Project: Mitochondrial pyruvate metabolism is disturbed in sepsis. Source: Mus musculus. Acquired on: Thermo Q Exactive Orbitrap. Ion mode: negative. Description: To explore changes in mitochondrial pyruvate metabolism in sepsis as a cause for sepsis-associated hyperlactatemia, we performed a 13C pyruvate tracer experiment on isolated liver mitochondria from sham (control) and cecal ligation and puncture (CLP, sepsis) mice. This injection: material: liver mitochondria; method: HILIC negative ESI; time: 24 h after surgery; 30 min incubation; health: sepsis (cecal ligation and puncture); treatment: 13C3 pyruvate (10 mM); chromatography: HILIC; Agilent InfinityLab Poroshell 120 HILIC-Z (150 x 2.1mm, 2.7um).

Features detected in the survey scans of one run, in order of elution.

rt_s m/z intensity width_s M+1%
1270 213.169 5.2e5 30 -
1271 130.944 1.3e7 5 -
1272 272.186 1.8e6 39 -
1272 187.061 1.2e6 59 -
1274 130.944 1.3e7 6 -
1274 212.165 3.8e6 35 -
1275 326.196 1.0e6 31 -
1276 243.123 6.9e5 24 -
1277 227.128 2.2e6 21 -
1277 312.180 8.6e5 26 -
1278 252.123 1.4e6 35 -
1279 665.054 8.9e5 14 22
1279 663.048 7.6e5 14 23
1280 116.928 1.3e7 12 -
1280 115.040 5.0e6 359 -
1280 286.238 1.8e6 31 -
1280 204.087 1.3e6 382 -
1280 215.092 5.6e5 24 -
1281 130.944 1.4e7 6 -
1281 113.097 8.1e6 21 8
1281 239.089 7.3e5 20 -
1282 116.928 1.2e7 4 -
1282 245.139 5.2e5 30 -
1283 271.154 6.5e5 44 -
1284 246.134 8.7e5 23 -
1285 352.156 1.4e6 30 13
1286 116.928 1.2e7 2 -
1286 210.150 1.1e7 23 13
1286 143.071 2.6e6 33 8
1286 214.144 2.2e6 24 12
1287 130.944 1.4e7 5 -
1287 100.934 9.1e6 282 -
1288 214.108 2.6e6 33 -
1289 116.928 1.2e7 9 -
1289 245.158 1.6e6 19 -
1292 244.155 1.2e7 20 -
1292 269.113 7.2e5 23 -
1293 130.087 6.5e5 86 -
1295 174.077 6.2e5 21 -
1298 116.928 8.8e6 2 -
1299 130.944 1.3e7 6 1
1299 161.045 7.4e6 137 -
1299 173.082 3.5e6 23 9
1299 286.165 1.9e6 94 -
1299 298.237 5.8e5 24 -
1299 464.104 5.8e5 86 -
1301 153.056 2.2e6 98 -
1301 298.128 6.7e5 33 -
1302 821.183 1.1e6 14 24
1304 242.103 8.6e5 55 -
1304 128.108 2.0e6 21 8
1305 395.148 6.4e5 86 -
1306 216.124 1.2e6 23 15
1307 171.103 5.5e6 37 9
1307 184.098 5.2e6 21 9
1307 213.132 4.0e6 19 5
1307 277.155 2.4e6 16 -
1310 192.139 1.5e6 34 -
1312 274.165 1.6e6 38 -
1313 230.139 1.3e6 27 12
1313 289.184 1.8e6 35 -
1313 264.136 6.7e5 36 -
1313 317.206 5.4e5 33 -
1315 288.180 1.2e7 37 -
1315 156.103 1.3e7 41 -
1315 280.154 9.1e5 30 -
1318 194.118 6.2e5 28 -
1320 130.944 1.2e7 6 -
1324 130.944 1.2e7 3 -
1325 311.139 1.0e6 17 -
1328 272.186 5.9e6 24 16
1328 285.225 7.5e5 25 -
1329 199.097 8.2e5 29 -
1329 154.124 7.6e5 23 -
1330 130.944 1.2e7 7 -
1330 284.222 4.3e6 27 -
1331 325.248 5.6e5 27 -
1332 116.928 9.7e6 20 -
1332 159.122 6.3e5 53 -
1332 273.181 6.2e5 29 -
1333 286.238 2.1e6 31 17
1334 158.119 7.3e6 62 -
1334 230.103 5.4e6 18 11
1334 185.082 3.4e6 46 10
1334 268.118 3.3e6 51 15
1334 125.061 2.3e6 47 -
1334 198.113 2.3e6 58 12
1334 168.139 2.1e6 16 -
1336 227.176 1.4e6 29 -
1337 130.944 1.3e7 7 -
1337 224.129 4.5e6 58 13
1337 201.124 1.3e6 19 -
1337 767.110 8.6e5 14 -
1337 231.171 5.4e5 24 -
1340 766.106 2.8e6 16 -
1340 382.549 2.0e6 14 -
1342 130.944 1.4e7 9 -
1342 196.061 4.3e6 16 -
1342 226.108 1.7e6 58 -
1342 174.113 1.3e6 34 -
1342 255.134 6.5e5 19 -
1344 269.087 9.3e6 31 -
1345 168.989 1.1e6 14 -
1345 241.127 6.3e5 57 -
1345 212.979 6.1e5 14 -
1347 116.928 1.1e7 19 -
1347 240.123 4.8e6 62 -
1347 142.087 3.7e6 30 -
1347 237.160 9.6e5 18 -
1348 254.085 8.3e5 20 -
1348 314.269 8.2e5 16 -
1350 274.201 1.4e6 38 -
1351 130.944 1.4e7 5 -
1351 283.117 1.0e6 18 -
1351 352.156 9.3e5 118 -
1351 283.165 6.3e5 20 -
1351 213.124 2.5e6 18 -
1353 130.944 1.4e7 12 -
1353 266.139 1.4e6 30 -
1354 209.118 7.7e5 31 -
1355 201.077 1.8e6 23 -
1356 810.123 3.9e6 12 27
1357 209.166 7.6e6 25 13
1357 404.558 2.1e6 12 -
1357 191.020 1.7e6 39 -
1358 808.116 6.7e5 12 42
1360 271.056 5.9e5 14 -
1361 228.160 1.4e7 9 -
1361 209.129 6.3e5 20 -
1362 141.092 1.4e7 6 -
1362 270.243 5.9e6 29 18
1363 356.206 8.2e5 30 -
1364 214.144 9.9e6 5 -
1365 185.129 1.3e6 20 -
1365 159.103 1.5e7 65 -
1365 228.160 1.5e7 29 14
1365 116.928 1.0e7 19 -
1365 260.149 8.0e6 16 14
1365 264.123 1.3e6 21 -
1365 212.137 8.6e5 25 -
1368 278.115 1.4e6 17 -
1370 183.102 3.0e6 16 -
1370 113.061 2.6e6 23 -
1370 115.076 1.8e6 22 -
1370 178.087 1.1e6 22 -
1370 302.159 1.0e6 34 -
1370 139.113 6.8e5 13 -
1370 358.058 5.8e5 16 -
1371 343.258 7.2e5 20 -
1372 127.076 4.9e6 27 -
1372 284.185 3.0e6 16 -
1372 259.137 1.7e6 18 -
1372 230.175 1.3e6 25 -
1372 99.009 1.0e6 10 -
1373 254.103 1.2e6 39 14
1373 330.154 6.5e5 20 -
1374 258.134 1.2e7 21 -
1374 210.077 1.1e7 16 10
1375 450.071 7.6e5 13 -
1376 327.264 2.0e6 18 -
1378 73.029 4.5e6 5 -
1378 471.271 7.4e5 13 24
1379 212.136 6.0e5 3 -
1380 169.087 2.5e6 16 -
1380 156.139 1.8e6 16 -
1380 425.264 1.5e6 11 -
1380 422.202 1.3e6 14 17
1380 455.275 1.3e6 15 26
1380 125.097 7.4e5 33 -
1380 237.124 5.5e5 19 -
1381 441.260 5.4e5 11 -
1382 73.029 6.0e6 6 -
1382 188.093 2.0e6 37 -
1382 441.296 9.5e5 13 28
1382 294.131 8.3e5 13 -
1382 328.048 7.4e5 15 -
1382 285.181 1.4e6 33 -
1384 511.339 6.5e5 19 -
1385 470.295 5.3e5 13 -
1385 467.276 5.2e5 15 -
1385 73.029 5.6e6 3 4
1385 456.315 5.3e5 14 -
1386 439.280 4.2e6 11 25
1386 194.082 5.2e5 148 -
1386 469.291 1.9e6 13 -
1387 129.111 1.8e6 16 -
1387 308.146 1.8e6 17 20
1387 227.142 1.5e6 15 -
1388 238.144 3.4e6 78 14
1388 436.218 3.0e6 18 14
1388 228.151 2.6e6 16 -
1388 228.148 2.0e6 15 -
1388 455.311 1.9e6 15 -
1388 298.165 1.5e6 67 -
1388 220.134 7.1e5 25 -
1388 475.278 6.5e5 11 -
1388 169.123 5.3e5 22 -
1388 497.322 5.3e5 14 -
1389 453.296 8.1e6 12 26
1389 209.105 1.0e6 30 -
